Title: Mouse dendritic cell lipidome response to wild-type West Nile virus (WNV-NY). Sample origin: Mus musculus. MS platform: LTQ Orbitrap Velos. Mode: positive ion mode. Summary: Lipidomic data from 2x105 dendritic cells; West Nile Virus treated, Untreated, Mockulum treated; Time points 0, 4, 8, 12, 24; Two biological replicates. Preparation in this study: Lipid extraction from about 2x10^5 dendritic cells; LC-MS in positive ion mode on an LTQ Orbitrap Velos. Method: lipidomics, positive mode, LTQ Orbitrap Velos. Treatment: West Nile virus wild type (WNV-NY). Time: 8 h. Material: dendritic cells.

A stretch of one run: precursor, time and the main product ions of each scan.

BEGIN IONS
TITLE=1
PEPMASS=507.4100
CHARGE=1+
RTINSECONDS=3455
495.4464 9
490.4784 12
489.4959 65
477.3447 49
462.3004 8
448.4595 46
447.3953 12
435.4764 8
253.0284 78
241.0349 13
235.0859 13
225.0118 100
222.9834 13
196.9535 9
END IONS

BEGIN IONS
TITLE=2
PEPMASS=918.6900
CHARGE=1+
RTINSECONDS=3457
901.1630 28
900.4884 36
871.1458 20
853.5685 11
821.7439 14
684.6442 17
647.4476 16
633.7268 13
548.5599 17
472.6845 28
470.3959 100
469.2829 33
313.3831 17
263.1688 12
END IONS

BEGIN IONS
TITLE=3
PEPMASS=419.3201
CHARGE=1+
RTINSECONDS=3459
402.3469 4
401.4074 27
363.3088 5
307.2336 7
293.1384 29
289.1079 17
279.1479 5
275.0781 100
261.0215 22
149.0193 29
141.0883 12
127.0736 57
113.1393 14
85.0925 28
END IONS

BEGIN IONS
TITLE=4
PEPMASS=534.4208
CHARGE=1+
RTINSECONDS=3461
525.2423 4
517.4343 16
516.5082 21
515.5386 5
498.5128 5
489.3734 2
479.4239 6
478.6540 3
448.0191 4
447.3812 100
446.4511 4
421.3935 3
255.2025 3
199.1761 3
END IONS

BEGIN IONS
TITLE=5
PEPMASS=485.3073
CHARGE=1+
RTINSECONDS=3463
476.9948 9
469.3086 8
468.3379 17
467.3449 100
466.4423 35
465.3748 10
443.4825 14
429.3077 13
425.2419 22
413.3849 14
398.4102 8
367.4166 10
361.1680 11
359.3217 14
END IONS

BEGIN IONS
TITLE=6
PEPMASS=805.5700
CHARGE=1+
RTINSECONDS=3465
588.3469 39
370.1776 100
241.1588 37
219.1765 50
184.0750 2
152.0082 66
END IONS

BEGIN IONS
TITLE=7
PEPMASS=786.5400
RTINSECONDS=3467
769.5494 9
768.7498 14
751.1879 6
744.0442 2
716.9641 3
601.7437 4
593.5679 4
568.4939 2
311.3390 6
184.9175 5
184.0197 100
END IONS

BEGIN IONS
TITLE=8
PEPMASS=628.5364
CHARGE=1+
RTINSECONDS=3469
619.8895 12
611.4449 100
610.4208 28
593.6345 11
592.6951 11
583.8655 8
571.4084 12
570.5332 10
568.4130 10
470.5199 8
377.3129 15
355.1909 11
342.3640 26
341.4115 37
END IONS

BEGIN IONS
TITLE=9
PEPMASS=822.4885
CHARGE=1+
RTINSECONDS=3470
805.6825 22
804.5308 25
766.6007 8
681.7356 39
604.4991 35
577.6537 24
565.6675 16
563.5282 20
551.5581 100
550.5548 19
549.5951 79
537.5664 12
535.6080 9
523.5575 48
END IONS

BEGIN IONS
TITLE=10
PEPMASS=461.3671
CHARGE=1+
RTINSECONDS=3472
443.3914 25
400.9022 5
349.1995 4
321.1647 93
307.1522 100
303.2446 16
289.1364 29
247.2325 4
167.0626 17
155.1390 22
149.0650 11
141.0491 35
99.1107 23
83.1175 10
END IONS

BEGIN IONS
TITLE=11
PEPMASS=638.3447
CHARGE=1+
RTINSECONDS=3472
582.2525 100
581.2509 14
526.1897 26
525.1855 10
491.0394 3
394.0923 5
393.0892 9
380.8329 3
362.8721 3
338.2737 3
337.0239 5
283.2685 4
211.2618 3
152.0199 3
END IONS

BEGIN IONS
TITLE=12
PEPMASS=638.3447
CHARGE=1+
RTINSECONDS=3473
629.5101 7
621.4367 31
620.7209 13
619.6755 4
591.5011 3
583.3316 3
582.3206 100
581.2280 17
578.5654 3
575.6771 2
526.4243 4
END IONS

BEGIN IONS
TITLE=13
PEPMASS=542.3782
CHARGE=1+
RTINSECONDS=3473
283.2634 2
271.0511 74
261.0292 4
259.0149 32
255.0565 13
253.0405 12
243.0197 100
241.0040 6
230.9830 6
227.0250 3
225.0095 4
214.9887 8
END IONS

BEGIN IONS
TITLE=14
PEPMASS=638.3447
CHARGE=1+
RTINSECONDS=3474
629.6628 10
621.4360 35
620.7690 28
619.5178 4
603.4986 4
583.3161 3
582.2924 100
581.5550 17
580.8450 3
526.2217 3
461.4903 2
283.1871 3
END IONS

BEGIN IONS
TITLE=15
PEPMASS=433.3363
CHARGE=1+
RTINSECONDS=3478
416.3354 3
415.4319 5
322.9650 4
320.8996 5
307.1916 23
293.1841 29
289.0988 100
275.0575 100
167.0398 3
149.0006 36
141.0598 56
127.0562 60
99.1310 17
85.1184 45
END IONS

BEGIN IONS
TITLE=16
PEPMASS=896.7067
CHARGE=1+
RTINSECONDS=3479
879.3035 38
878.5830 100
865.9713 26
855.3508 24
852.9568 22
839.7522 36
838.3767 34
799.2021 21
755.3131 19
606.4164 23
599.6943 40
524.5909 36
369.3304 20
285.1753 50
END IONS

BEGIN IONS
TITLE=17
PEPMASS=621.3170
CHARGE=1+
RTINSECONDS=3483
621.3249 24
603.4598 3
566.1218 3
565.2773 100
556.3894 3
509.2238 43
453.1555 5
433.1690 12
335.2047 17
279.0489 6
271.1679 14
241.1464 8
215.1581 3
END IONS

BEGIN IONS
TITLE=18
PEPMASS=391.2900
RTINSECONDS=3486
219.7945 3
167.0366 5
167.0022 13
153.0512 3
149.0247 100
148.9915 13
131.9395 3
126.1290 4
123.1184 5
114.9667 3
109.1021 7
107.0883 3
95.0866 4
94.9010 3
END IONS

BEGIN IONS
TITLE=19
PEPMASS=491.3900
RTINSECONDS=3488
474.3929 28
473.4525 100
463.5369 7
455.2517 5
446.4348 15
445.2390 7
435.2792 5
433.3641 6
431.2908 6
381.3994 6
379.3139 5
360.1271 5
340.8998 6
237.2667 5
END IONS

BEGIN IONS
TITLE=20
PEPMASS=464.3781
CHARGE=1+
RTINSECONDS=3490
455.3639 8
447.3918 100
446.4005 52
419.4037 58
418.7580 11
417.3398 38
410.4062 19
408.4597 6
367.4500 7
339.3982 24
338.3103 6
323.3461 8
269.2827 6
207.1066 6
END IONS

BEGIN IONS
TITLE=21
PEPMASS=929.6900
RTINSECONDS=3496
912.6620 37
911.6914 36
871.4633 12
869.7975 14
826.8176 19
784.3684 11
773.3796 23
767.5913 10
738.5027 20
627.7719 18
502.2823 10
483.4405 100
469.3903 98
286.9056 14
END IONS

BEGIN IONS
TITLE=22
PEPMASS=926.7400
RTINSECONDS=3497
910.5497 64
908.8536 100
898.2107 17
854.4939 16
664.5886 18
655.4019 26
651.5597 16
607.5638 18
579.4838 19
506.2719 21
465.4765 30
323.2581 18
247.2213 22
206.1714 19
END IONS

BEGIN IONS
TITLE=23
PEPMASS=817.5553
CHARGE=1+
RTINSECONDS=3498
800.6973 3
799.6969 5
757.5898 4
744.4133 63
743.4254 14
688.5216 21
687.8634 7
632.3605 14
576.3572 12
526.3121 5
464.1987 3
219.0933 100
203.1841 6
179.0254 4
END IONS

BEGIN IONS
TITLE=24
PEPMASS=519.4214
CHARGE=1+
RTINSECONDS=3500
510.3064 6
503.3329 11
502.3954 34
501.4690 100
489.6606 8
483.5699 8
473.4147 9
461.5038 8
459.4476 11
458.2013 8
393.3493 8
379.1218 7
263.2216 7
167.1399 6
END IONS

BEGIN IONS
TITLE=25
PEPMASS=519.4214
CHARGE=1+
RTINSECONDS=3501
503.4707 12
502.5376 26
501.4345 100
483.4893 14
461.4771 10
459.1516 10
457.3579 5
415.3149 6
413.4222 7
407.3642 5
361.3755 6
281.1716 16
265.2069 5
241.1855 5
END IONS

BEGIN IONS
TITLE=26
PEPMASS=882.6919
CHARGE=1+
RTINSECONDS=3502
865.6829 100
864.7891 52
824.3038 53
697.6954 48
664.6052 47
627.9121 72
623.7518 36
623.0081 32
609.5892 40
608.8632 37
601.8346 36
581.7242 81
580.7267 51
435.1725 66
END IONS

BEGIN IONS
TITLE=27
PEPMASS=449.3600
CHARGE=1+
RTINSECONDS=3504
431.3445 6
309.2985 19
308.1761 16
307.2875 4
291.1611 100
290.1699 82
289.1182 37
150.0835 7
149.0556 4
143.1225 15
142.0717 47
141.1127 62
100.1366 12
99.0826 20
END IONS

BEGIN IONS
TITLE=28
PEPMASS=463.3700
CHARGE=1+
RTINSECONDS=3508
445.5269 100
323.2414 78
322.2168 65
309.2461 78
308.2138 73
305.1870 39
304.1627 50
291.2341 54
290.1737 37
155.2017 31
142.1214 63
141.1212 85
99.1071 58
85.0890 55
END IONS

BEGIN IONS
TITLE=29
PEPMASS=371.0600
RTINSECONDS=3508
371.0583 6
355.0739 2
353.0480 4
329.0109 13
311.0001 10
268.9528 8
195.0383 100
159.0168 3
116.9693 12
END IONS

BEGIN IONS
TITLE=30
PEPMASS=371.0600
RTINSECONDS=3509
355.1102 72
353.1030 26
329.0159 100
311.1177 7
295.0209 11
287.0940 3
269.0628 5
259.1326 42
241.2044 12
195.0007 20
177.1573 3
147.0576 13
129.0279 14
111.1324 4
END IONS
